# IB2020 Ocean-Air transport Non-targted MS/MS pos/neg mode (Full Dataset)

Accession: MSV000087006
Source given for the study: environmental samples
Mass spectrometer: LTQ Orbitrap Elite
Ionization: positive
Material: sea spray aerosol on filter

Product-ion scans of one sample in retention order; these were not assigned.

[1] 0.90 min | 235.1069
<mass_to_charge>235.106 151.038 111.053 207.054 131.974 113.963 181.038 229.927 217.158</mass_to_charge>
<intensity>100 44 16 5 4 2 1 1 1</intensity>

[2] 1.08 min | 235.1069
<mass_to_charge>235.105 151.038 111.053 131.974 153.101 113.962</mass_to_charge>
<intensity>100 43 15 3 1 1</intensity>

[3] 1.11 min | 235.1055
<mass_to_charge>235.106 151.039 111.053 131.974 153.102 113.963</mass_to_charge>
<intensity>100 43 16 3 2 2</intensity>

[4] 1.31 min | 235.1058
<mass_to_charge>235.105 151.038 111.053 153.101 131.974 113.963 217.097 217.120</mass_to_charge>
<intensity>100 47 17 4 3 1 1 1</intensity>

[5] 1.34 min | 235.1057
<mass_to_charge>235.106 151.039 111.053 131.974 113.964 229.929 179.106 175.086</mass_to_charge>
<intensity>100 45 15 2 1 1 1 1</intensity>

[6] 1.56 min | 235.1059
<mass_to_charge>235.106 151.039 111.053 131.974</mass_to_charge>
<intensity>100 42 17 1</intensity>

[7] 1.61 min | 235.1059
<mass_to_charge>235.106 151.039 111.053 207.031 131.974</mass_to_charge>
<intensity>100 47 17 2 2</intensity>

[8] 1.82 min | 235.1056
<mass_to_charge>235.106 151.039 111.053 207.031 217.013 148.989 191.115 114.091 205.015 130.978</mass_to_charge>
<intensity>100 45 16 5 3 2 2 1 1 1</intensity>

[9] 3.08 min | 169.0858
<mass_to_charge>169.087 123.080 151.075 141.091 109.064 141.054 111.044 127.075 95.085 81.069</mass_to_charge>
<intensity>100 25 24 19 17 15 11 9 9 4</intensity>

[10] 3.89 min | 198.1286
<mass_to_charge>91.054 198.127 181.101 106.065</mass_to_charge>
<intensity>100 49 14 5</intensity>

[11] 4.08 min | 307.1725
<mass_to_charge>185.136 307.173 186.140</mass_to_charge>
<intensity>100 86 6</intensity>

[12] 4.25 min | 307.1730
<mass_to_charge>185.136 307.173 186.140</mass_to_charge>
<intensity>100 82 8</intensity>

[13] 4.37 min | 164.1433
<mass_to_charge>164.143 140.062</mass_to_charge>
<intensity>100 2</intensity>

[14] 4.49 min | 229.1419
<mass_to_charge>229.140 201.090 109.101 201.054 173.117 155.069 211.075 211.111 201.125 173.059</mass_to_charge>
<intensity>100 1 1 1 1 1 1 1 1 1</intensity>

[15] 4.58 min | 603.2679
<mass_to_charge>415.163 263.079 245.069 305.127 227.058 281.090 470.740 108.871 437.512 70.929</mass_to_charge>
<intensity>100 52 18 4 4 3 3 2 2 2</intensity>

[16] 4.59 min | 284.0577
<mass_to_charge>261.041 252.170 114.066 279.052 284.056 275.058 266.173 243.030 266.142 266.080</mass_to_charge>
<intensity>100 28 19 18 18 8 5 5 2 2</intensity>

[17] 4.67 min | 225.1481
<mass_to_charge>183.138 99.044 167.106 165.127 107.085 109.065 123.080 149.096 207.137 207.101</mass_to_charge>
<intensity>100 94 75 30 24 23 23 22 22 21</intensity>

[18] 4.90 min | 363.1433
<mass_to_charge>363.140 181.049 331.117 181.086 316.093 167.070 332.125 299.090 345.166 177.054</mass_to_charge>
<intensity>100 17 15 14 8 8 3 2 2 1</intensity>

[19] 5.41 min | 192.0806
<mass_to_charge>192.081 169.065 145.063 174.090</mass_to_charge>
<intensity>100 26 1 1</intensity>

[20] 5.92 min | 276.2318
<mass_to_charge>276.231 258.151</mass_to_charge>
<intensity>100 1</intensity>

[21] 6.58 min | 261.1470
<mass_to_charge>261.146 243.137 243.102 229.085 215.143 201.090 243.172 201.128 215.107 233.152</mass_to_charge>
<intensity>100 2 1 1 1 1 1 1 1 1</intensity>

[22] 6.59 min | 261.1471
<mass_to_charge>261.146 243.101 243.137 215.143 229.085 201.090 233.152 215.106</mass_to_charge>
<intensity>100 1 1 1 1 1 1 1</intensity>

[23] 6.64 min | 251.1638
<mass_to_charge>251.162 233.153 205.158 215.143 233.117 191.143 191.106 223.076 205.121 187.148</mass_to_charge>
<intensity>100 8 4 2 2 2 2 2 1 1</intensity>

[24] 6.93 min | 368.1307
<mass_to_charge>123.041 350.139 193.084 122.836 333.186 359.997 313.193 163.073 182.782 229.160</mass_to_charge>
<intensity>100 24 21 20 16 15 15 14 14 14</intensity>

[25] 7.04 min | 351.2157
<mass_to_charge>351.213 233.153 215.143 203.143 333.205 315.194 273.185 291.156 305.170 230.927</mass_to_charge>
<intensity>100 25 24 10 6 5 3 3 3 2</intensity>

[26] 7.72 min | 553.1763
<mass_to_charge>287.084 289.082 247.132 365.194 251.125 200.881 205.123 379.172 187.094 479.757</mass_to_charge>
<intensity>100 98 23 23 21 16 16 15 15 15</intensity>

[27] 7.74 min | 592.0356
<mass_to_charge>372.148 592.035 374.145 258.125 454.071 574.020 354.137 411.980 429.990 96.080</mass_to_charge>
<intensity>100 40 39 23 7 7 5 5 4 4</intensity>

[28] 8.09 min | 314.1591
<mass_to_charge>180.113 282.187 296.133 230.090 219.136 282.081 296.166 286.184</mass_to_charge>
<intensity>100 94 71 66 58 56 54 52</intensity>

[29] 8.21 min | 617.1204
<mass_to_charge>319.057 321.053 320.059 403.100 187.008 215.090 100.075 189.004 255.113 255.085</mass_to_charge>
<intensity>100 90 13 8 8 5 4 4 3 3</intensity>

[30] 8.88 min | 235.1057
<mass_to_charge>235.106 151.039 111.053 152.042</mass_to_charge>
<intensity>100 50 19 3</intensity>

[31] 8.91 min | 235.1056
<mass_to_charge>235.106 151.039 111.053 152.042</mass_to_charge>
<intensity>100 45 17 1</intensity>

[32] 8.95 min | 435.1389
<mass_to_charge>407.117 412.123 430.134 421.133 389.106 426.139 369.081 403.120 285.093 394.110</mass_to_charge>
<intensity>100 72 56 28 25 25 15 13 11 9</intensity>

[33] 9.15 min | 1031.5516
<mass_to_charge>1031.552 1013.536 789.420 995.510 771.408 728.524 108.997 838.206 154.888 944.923</mass_to_charge>
<intensity>100 49 15 9 8 5 5 5 5 5</intensity>

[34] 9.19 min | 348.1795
<mass_to_charge>239.143 257.152 254.165 316.160 269.150 246.302 330.243 281.033 294.081 211.969</mass_to_charge>
<intensity>100 40 20 18 16 12 12 10 10 9</intensity>

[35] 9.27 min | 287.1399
<mass_to_charge>269.189 175.015 227.143 213.127 171.080 287.142 187.112 193.026 125.096 226.135</mass_to_charge>
<intensity>100 92 75 45 12 11 5 3 3 3</intensity>

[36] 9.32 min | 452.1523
<mass_to_charge>447.148 424.131 429.136 443.153 452.154 438.147 289.136 406.119 247.091 411.125</mass_to_charge>
<intensity>100 87 86 35 24 22 13 12 12 12</intensity>

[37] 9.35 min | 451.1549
<mass_to_charge>446.149 246.090 233.083 232.075 423.133 428.138 247.098 288.137 311.024 219.067</mass_to_charge>
<intensity>100 64 47 45 40 31 22 18 15 14</intensity>

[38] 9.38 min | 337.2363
<mass_to_charge>319.226 301.215 337.239 283.205 201.163 273.220 241.194 195.174 247.169 123.116</mass_to_charge>
<intensity>100 88 77 65 33 17 16 16 16 15</intensity>

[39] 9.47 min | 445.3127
<mass_to_charge>445.312 445.255</mass_to_charge>
<intensity>100 11</intensity>

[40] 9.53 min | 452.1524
<mass_to_charge>424.132 438.147 406.121 289.137 447.149 429.139 368.087 358.062 420.135 382.084</mass_to_charge>
<intensity>100 21 18 11 10 9 8 8 7 7</intensity>

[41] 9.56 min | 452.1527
<mass_to_charge>424.131 438.148 406.121 447.147 429.139 289.136 368.084 298.007 382.083 299.016</mass_to_charge>
<intensity>100 19 15 12 10 9 7 7 7 6</intensity>

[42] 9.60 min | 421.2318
<mass_to_charge>421.228 321.143 146.981 221.054 203.044 217.158</mass_to_charge>
<intensity>100 75 33 17 11 3</intensity>

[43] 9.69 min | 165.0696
<mass_to_charge>165.069 123.080 147.080 137.096 119.085 141.065 147.116 109.101 109.064</mass_to_charge>
<intensity>100 1 1 1 1 1 1 1 1</intensity>

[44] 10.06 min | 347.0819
<mass_to_charge>347.082 329.245 173.132 119.085 95.085 133.101 159.116 121.100 135.116 329.210</mass_to_charge>
<intensity>100 2 2 2 1 1 1 1 1 1</intensity>

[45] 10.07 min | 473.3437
<mass_to_charge>473.341 473.283 472.322</mass_to_charge>
<intensity>100 56 1</intensity>

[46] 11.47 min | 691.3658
<mass_to_charge>691.365 571.410 510.344 178.157</mass_to_charge>
<intensity>100 3 1 1</intensity>

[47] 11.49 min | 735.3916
<mass_to_charge>735.391 615.439 68.040 206.892 308.713 719.044 299.033 281.249 283.263 239.162</mass_to_charge>
<intensity>100 3 2 1 1 1 1 1 1 1</intensity>

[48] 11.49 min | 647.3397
<mass_to_charge>647.332 475.339 527.386 195.097 489.350 405.223 567.381 335.218 170.916 146.029</mass_to_charge>
<intensity>100 4 3 2 2 2 2 1 1 1</intensity>

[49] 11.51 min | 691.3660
<mass_to_charge>691.358 571.414 585.282 305.066 319.226 69.045 194.818 365.230 369.955 121.161</mass_to_charge>
<intensity>100 4 1 1 1 1 1 1 1 1</intensity>

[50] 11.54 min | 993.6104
<mass_to_charge>993.608 481.277 535.323 313.238 681.378 735.416 881.474 201.112 369.152 401.218</mass_to_charge>
<intensity>100 19 16 10 10 7 5 4 3 2</intensity>

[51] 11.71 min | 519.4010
<mass_to_charge>519.402 431.349 303.229 432.353 239.161 449.357 304.232</mass_to_charge>
<intensity>100 19 7 3 2 1 1</intensity>

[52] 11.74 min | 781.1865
<mass_to_charge>781.188 593.929 193.082 99.984 372.111 262.306 186.064 487.830 140.122 91.916</mass_to_charge>
<intensity>100 7 6 6 6 6 6 6 6 6</intensity>

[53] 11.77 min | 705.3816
<mass_to_charge>705.371 421.218 517.386 533.380 211.093 195.098 585.422 495.401 227.127 173.116</mass_to_charge>
<intensity>100 12 10 9 5 4 3 3 2 2</intensity>

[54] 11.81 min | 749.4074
<mass_to_charge>749.404 385.178 124.052 359.734 453.442 89.001 689.490 124.933 476.068 154.913</mass_to_charge>
<intensity>100 4 3 3 3 2 2 2 2 2</intensity>

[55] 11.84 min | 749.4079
<mass_to_charge>749.398 69.045 119.086 294.290 98.097 202.788 249.185 91.920 468.512 121.850</mass_to_charge>
<intensity>100 7 5 5 5 4 4 4 4 4</intensity>

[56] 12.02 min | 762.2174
<mass_to_charge>211.094 505.348 506.352 551.499 483.365 573.481 536.437 212.095 296.331 55.024</mass_to_charge>
<intensity>100 65 29 28 11 11 10 8 7 7</intensity>

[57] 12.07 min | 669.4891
<mass_to_charge>669.489 311.293 283.262 312.297 284.266 230.983 665.171 483.729 151.970 393.010</mass_to_charge>
<intensity>100 19 17 10 8 1 1 1 1 1</intensity>

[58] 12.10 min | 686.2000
<mass_to_charge>361.025 359.027 360.027 239.094 91.057 357.067 167.055 225.042 355.068 299.060</mass_to_charge>
<intensity>100 88 53 49 39 32 31 27 26 24</intensity>

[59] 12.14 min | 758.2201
<mass_to_charge>299.061 359.028 167.055 239.094 355.068 225.043 415.035 91.057 149.044 344.974</mass_to_charge>
<intensity>100 60 39 30 22 19 17 17 14 13</intensity>

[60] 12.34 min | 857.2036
<mass_to_charge>857.204 311.292 464.776 76.910 400.660 256.311 566.921 559.095 292.033 353.162</mass_to_charge>
<intensity>100 8 6 6 6 6 6 5 5 5</intensity>
